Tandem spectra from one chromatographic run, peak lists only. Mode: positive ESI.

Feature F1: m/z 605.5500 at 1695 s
93.0701 <2>
95.0858 <12>
96.0891 <2>
97.1014 <7>
98.1047 <1>
107.0859 <2>
109.1016 <9>
110.1049 <2>
111.1172 <4>
121.1017 <7>
122.1051 <2>
123.1174 <5>
124.1208 <1>
125.1329 <1>
135.1175 <7>
136.1208 <2>
137.1332 <2>
149.1333 <4>
150.1366 <1>
153.1280 <1>
163.1490 <2>
165.1646 <2>
247.2432 <4>
248.2465 <3>
265.2540 <11>
266.2574 <7>
267.2715 <2>
605.5482 <100>

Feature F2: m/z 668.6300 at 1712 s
283.2508 <24>
311.3396 <23>
312.3194 <4>
369.3828 <45>
370.3767 <100>
371.3740 <63>
633.0198 <2>
650.7303 <14>
651.7006 <13>

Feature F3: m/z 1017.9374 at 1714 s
243.2754 <3>
287.2760 <3>
369.3481 <100>
493.4734 <9>
565.5337 <7>
635.5999 <2>
647.6412 <27>
649.6163 <62>
661.7217 <3>
687.7456 <2>
729.6702 <5>
737.7584 <3>
741.7960 <2>

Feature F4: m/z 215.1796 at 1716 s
93.0525 <4>
95.1139 <13>
97.1238 <5>
107.1349 <17>
109.1485 <10>
119.0660 <50>
121.1257 <28>
123.1542 <3>
131.1300 <8>
133.1400 <80>
135.1224 <17>
145.0779 <51>
149.1292 <3>
159.1717 <100>
173.1676 <63>
187.2010 <89>
197.1539 <4>

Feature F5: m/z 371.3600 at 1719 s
135.1092 <32>
136.0914 <28>
147.1218 <33>
148.0943 <31>
149.1132 <32>
150.1494 <25>
161.1458 <37>
162.2110 <41>
176.1363 <25>
189.1520 <24>
190.1575 <30>
203.1688 <31>
204.1841 <44>
215.2243 <25>
216.1947 <42>
230.2012 <35>
234.2148 <36>
243.2126 <48>
244.2271 <100>
245.2092 <45>
248.2443 <24>
258.2473 <65>
259.2368 <43>
260.2348 <57>
261.2290 <28>
274.2526 <44>
288.2921 <52>
289.2540 <31>

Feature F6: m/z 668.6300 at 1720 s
113.0478 <6>
206.0242 <6>
217.0694 <5>
229.1252 <5>
234.9328 <5>
283.2643 <90>
311.2957 <100>
421.9341 <5>
486.8859 <6>
625.9306 <5>
650.6443 <15>
668.6207 <86>

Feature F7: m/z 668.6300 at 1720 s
283.2660 <41>
312.3360 <5>
369.3339 <32>
370.3874 <100>
371.3520 <70>
501.5652 <2>
608.3129 <2>
610.6866 <3>
633.5200 <3>
650.6871 <28>
651.6153 <9>

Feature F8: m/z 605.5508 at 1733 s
135.1434 <1>
137.1428 <1>
151.1345 <1>
247.2286 <3>
249.2722 <1>
265.2343 <12>
266.2212 <1>
267.2586 <4>
319.2733 <1>
320.3126 <1>
321.2880 <2>
339.2635 <1>
340.3456 <1>
341.3447 <4>
530.5609 <1>
531.5352 <2>
587.4534 <1>
605.5562 <100>

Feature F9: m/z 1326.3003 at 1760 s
588.4629 <14>
630.4493 <32>
667.8623 <26>
675.4067 <94>
676.8468 <17>
715.6360 <31>
741.7725 <15>
787.7132 <13>
876.8728 <64>
900.5892 <20>
945.2897 <60>
962.9545 <29>
1004.5449 <40>
1028.9662 <45>
1079.6433 <16>
1084.3151 <38>
1119.9592 <25>
1177.8044 <61>
1189.9202 <16>
1212.7197 <25>
1217.9509 <29>
1267.0406 <75>
1268.9531 <20>
1280.1664 <100>
1297.5627 <26>
1308.9077 <27>
1309.8226 <68>
1318.8474 <71>

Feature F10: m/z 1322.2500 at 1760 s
407.3765 <13>
624.6778 <19>
764.5179 <30>
977.0452 <16>
1006.5339 <14>
1048.9858 <18>
1063.4618 <17>
1070.8673 <14>
1079.8323 <23>
1108.4291 <21>
1127.4135 <13>
1197.3883 <23>
1202.4050 <19>
1218.4062 <13>
1224.0458 <14>
1232.8560 <13>
1237.0002 <28>
1262.4447 <78>
1268.1149 <15>
1271.0820 <16>
1272.2363 <13>
1275.3322 <21>
1276.5658 <15>
1285.2911 <26>
1286.0642 <17>
1304.2179 <100>
1305.0839 <14>
1313.6316 <38>

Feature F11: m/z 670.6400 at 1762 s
253.1354 <6>
267.0178 <8>
283.3106 <47>
284.2681 <17>
285.3055 <8>
303.1698 <20>
311.2881 <34>
312.3403 <18>
313.3564 <11>
370.4053 <42>
371.4195 <29>
425.1941 <6>
482.3386 <10>
497.4066 <7>
532.5477 <14>
582.5247 <7>
610.6291 <9>
611.3420 <6>
612.4097 <15>
613.2339 <9>
624.8351 <7>
625.9430 <8>
627.2598 <7>
628.4832 <10>
634.7065 <10>
635.4847 <8>
652.6254 <100>
653.5376 <57>

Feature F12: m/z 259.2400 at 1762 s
93.0497 <3>
95.0840 <19>
97.1227 <2>
105.1209 <5>
107.1189 <9>
109.0970 <13>
119.1568 <13>
121.0838 <8>
133.0850 <34>
135.0926 <16>
137.1147 <6>
147.1191 <67>
149.1539 <25>
151.1698 <10>
161.1056 <28>
162.1668 <2>
163.1392 <23>
165.1920 <8>
175.1624 <36>
176.1765 <4>
177.1369 <21>
189.1633 <44>
191.2014 <2>
203.1644 <100>
217.1781 <14>
231.2820 <15>
240.9761 <6>
242.0538 <2>

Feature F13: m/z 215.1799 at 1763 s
59.0506 <2>
95.0838 <9>
105.0617 <25>
107.1356 <22>
119.1136 <44>
121.1226 <33>
131.0191 <9>
133.1055 <98>
135.1501 <27>
145.0834 <42>
149.0661 <2>
159.1426 <100>
173.1681 <47>
187.1992 <75>
197.1461 <6>
198.1367 <3>

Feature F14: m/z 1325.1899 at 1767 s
673.7007 <64>
674.6566 <21>
691.3658 <19>
852.7756 <24>
858.5425 <19>
888.0465 <24>
904.9407 <52>
912.0414 <15>
922.6243 <23>
925.0903 <23>
991.0834 <35>
1001.9680 <46>
1042.9677 <29>
1054.4254 <17>
1073.2140 <100>
1134.1442 <21>
1152.6099 <98>
1165.9163 <29>
1186.4609 <27>
1251.1919 <22>
1264.7893 <37>
1267.5135 <92>
1279.1771 <34>
1281.3062 <43>
1289.7812 <37>
1297.1884 <34>
1306.9536 <90>
1315.6431 <34>

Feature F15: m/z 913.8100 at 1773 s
599.6410 <7>
600.6467 <12>
601.6498 <3>
605.6649 <4>
606.6927 <9>
608.7067 <4>
627.7585 <46>
628.7108 <100>
629.6929 <29>
630.6868 <48>
631.6564 <3>
655.6942 <6>
656.7245 <15>

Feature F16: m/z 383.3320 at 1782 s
123.0582 <13>
135.0767 <29>
137.1451 <10>
147.1107 <14>
149.1835 <21>
161.1300 <22>
175.1540 <24>
189.1885 <16>
201.2236 <11>
203.1619 <22>
215.1624 <16>
217.2269 <11>
229.1865 <18>
243.1558 <39>
247.2856 <37>
253.1402 <15>
257.1533 <31>
271.2120 <13>
273.3241 <20>
285.3268 <14>
287.2312 <16>
295.1553 <19>
299.2711 <15>
301.2343 <39>
323.2538 <29>
325.2373 <11>
327.1867 <26>
365.2677 <100>

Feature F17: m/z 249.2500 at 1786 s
118.1065 <30>
132.1053 <100>
189.0842 <2>
231.1242 <12>

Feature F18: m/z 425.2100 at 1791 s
123.0480 <6>
137.0798 <5>
179.0322 <4>
181.0834 <5>
209.0998 <4>
223.0612 <5>
237.1899 <6>
239.1382 <6>
251.2258 <5>
267.0910 <5>
281.2749 <8>
293.1907 <6>
295.0960 <15>
309.3157 <4>
311.0984 <8>
323.2602 <6>
337.2184 <12>
343.1411 <5>
351.2628 <7>
365.1627 <100>
367.2079 <16>
379.3363 <5>
381.1559 <9>
383.2056 <5>
388.8440 <4>
406.4598 <12>
407.3224 <47>
408.3055 <17>

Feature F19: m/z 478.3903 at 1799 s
157.1208 <6>
251.0455 <5>
321.2550 <6>
337.2000 <6>
348.3533 <6>
361.1471 <6>
365.2857 <8>
379.1797 <6>
389.2402 <6>
391.3043 <10>
393.3562 <13>
405.3939 <4>
415.2307 <8>
416.2520 <5>
417.3049 <8>
418.1643 <27>
419.2191 <24>
420.1599 <13>
421.1185 <22>
433.4303 <8>
434.3133 <9>
437.1443 <7>
442.1456 <11>
443.3225 <17>
459.5490 <20>
460.3503 <51>
461.2538 <74>
478.3858 <100>

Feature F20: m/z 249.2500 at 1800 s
118.1463 <28>
132.1601 <100>
203.1659 <2>
231.1970 <12>

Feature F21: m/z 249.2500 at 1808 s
118.1358 <30>
132.1366 <100>
189.0774 <2>
231.1030 <12>

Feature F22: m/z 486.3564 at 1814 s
92.8836 <46>
93.9255 <40>
114.9090 <45>
123.0423 <55>
129.0937 <51>
149.9574 <53>
181.0868 <55>
255.2331 <98>
279.1808 <55>
283.2648 <100>
332.7899 <45>
367.3638 <59>
381.8743 <49>
398.2106 <55>
411.2064 <47>
464.4034 <54>

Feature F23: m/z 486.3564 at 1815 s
137.0400 <4>
311.2999 <4>
324.2450 <4>
343.0893 <3>
354.2392 <6>
360.2359 <4>
372.2367 <4>
382.3753 <7>
383.2724 <4>
396.2862 <5>
398.4446 <7>
399.2940 <100>
400.3833 <5>
401.1874 <21>
402.2579 <3>
412.2103 <4>
426.2787 <19>
427.1693 <13>
428.2404 <15>
429.0497 <4>
441.7231 <6>
442.4447 <5>
443.1710 <4>
445.0471 <4>
450.0679 <11>
451.1974 <11>
468.2587 <65>
469.3134 <51>

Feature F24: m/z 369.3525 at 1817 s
95.1110 <14>
109.0833 <14>
135.1197 <53>
147.1396 <41>
149.1484 <35>
161.1598 <67>
163.1452 <18>
175.1359 <45>
179.1826 <15>
189.1674 <53>
201.1785 <16>
203.1948 <52>
205.1982 <23>
215.1937 <41>
217.1901 <21>
219.2342 <30>
229.2137 <33>
233.2167 <63>
243.2018 <100>
245.2226 <16>
247.2360 <23>
257.2230 <60>
259.2284 <53>
273.2615 <39>
285.2592 <15>
287.2255 <65>
313.2471 <19>
369.3575 <92>

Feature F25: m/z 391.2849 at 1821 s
71.0893 <18>
99.1233 <2>
113.0889 <32>
149.0097 <100>
150.0078 <44>
167.0670 <19>
168.0632 <7>
195.1146 <5>
196.1361 <2>
260.1374 <3>
261.1865 <11>
262.1814 <16>
279.1485 <49>
280.1650 <77>
306.9131 <2>
332.0873 <15>
333.1757 <6>
334.1805 <4>
347.2055 <2>
348.1776 <3>
350.3684 <2>
356.2035 <4>
357.2421 <7>
373.4590 <6>
374.3123 <25>
375.1673 <21>
391.2794 <67>

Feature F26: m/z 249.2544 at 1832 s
118.1338 <27>
132.1212 <100>
188.9915 <2>
231.1115 <10>

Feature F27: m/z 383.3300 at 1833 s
95.0688 <1>
109.1263 <1>
137.0541 <1>
157.0713 <1>
163.1657 <1>
175.1103 <1>
179.1199 <1>
193.1073 <1>
213.1275 <1>
239.1935 <1>
247.1799 <2>
251.1138 <1>
253.2142 <3>
271.3027 <1>
281.0790 <1>
283.1118 <1>
295.1279 <2>
301.1885 <2>
323.1150 <3>
324.1385 <1>
325.1267 <2>
327.0671 <4>
337.3102 <1>
341.3218 <1>
347.1304 <1>
355.2252 <1>
365.2437 <16>
383.3282 <100>

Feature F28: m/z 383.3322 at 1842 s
109.1228 <6>
123.1311 <7>
137.1568 <8>
157.2051 <12>
163.1320 <9>
165.1922 <5>
209.1725 <5>
211.1743 <6>
213.2490 <6>
229.1768 <6>
239.1457 <8>
247.1805 <14>
253.2495 <17>
257.2325 <5>
267.2398 <6>
271.2176 <8>
295.2412 <16>
301.1508 <11>
309.2748 <6>
323.2594 <32>
325.2371 <11>
327.2053 <21>
337.3840 <6>
347.2964 <7>
355.4192 <6>
364.6827 <9>
365.3333 <100>
366.3000 <7>

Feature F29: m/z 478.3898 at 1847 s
347.3890 <4>
348.2649 <4>
349.2742 <5>
363.2513 <4>
365.2091 <6>
379.2636 <4>
390.3594 <6>
391.2213 <8>
393.2381 <9>
394.1557 <4>
401.2333 <4>
415.0179 <10>
417.4908 <12>
418.2613 <29>
419.1779 <18>
420.2142 <21>
421.2014 <15>
432.3842 <5>
433.3906 <6>
434.3282 <6>
435.3244 <7>
437.1807 <5>
442.3287 <8>
443.2889 <17>
459.4850 <16>
460.4538 <51>
461.4125 <65>
478.3833 <100>

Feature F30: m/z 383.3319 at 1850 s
95.1104 <6>
123.0789 <8>
137.0536 <6>
157.1724 <12>
163.1490 <10>
183.0653 <8>
197.1959 <7>
211.0556 <6>
213.1401 <5>
239.2000 <10>
251.2070 <6>
253.1475 <16>
271.1356 <7>
283.1836 <5>
285.2466 <5>
295.1158 <16>
301.1512 <12>
309.1807 <9>
320.9729 <6>
323.1851 <25>
325.2608 <9>
327.2053 <24>
337.3109 <7>
341.2884 <6>
347.1918 <6>
355.3035 <6>
365.2714 <100>
366.0957 <9>

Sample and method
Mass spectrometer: LTQ Velos ETD
Sample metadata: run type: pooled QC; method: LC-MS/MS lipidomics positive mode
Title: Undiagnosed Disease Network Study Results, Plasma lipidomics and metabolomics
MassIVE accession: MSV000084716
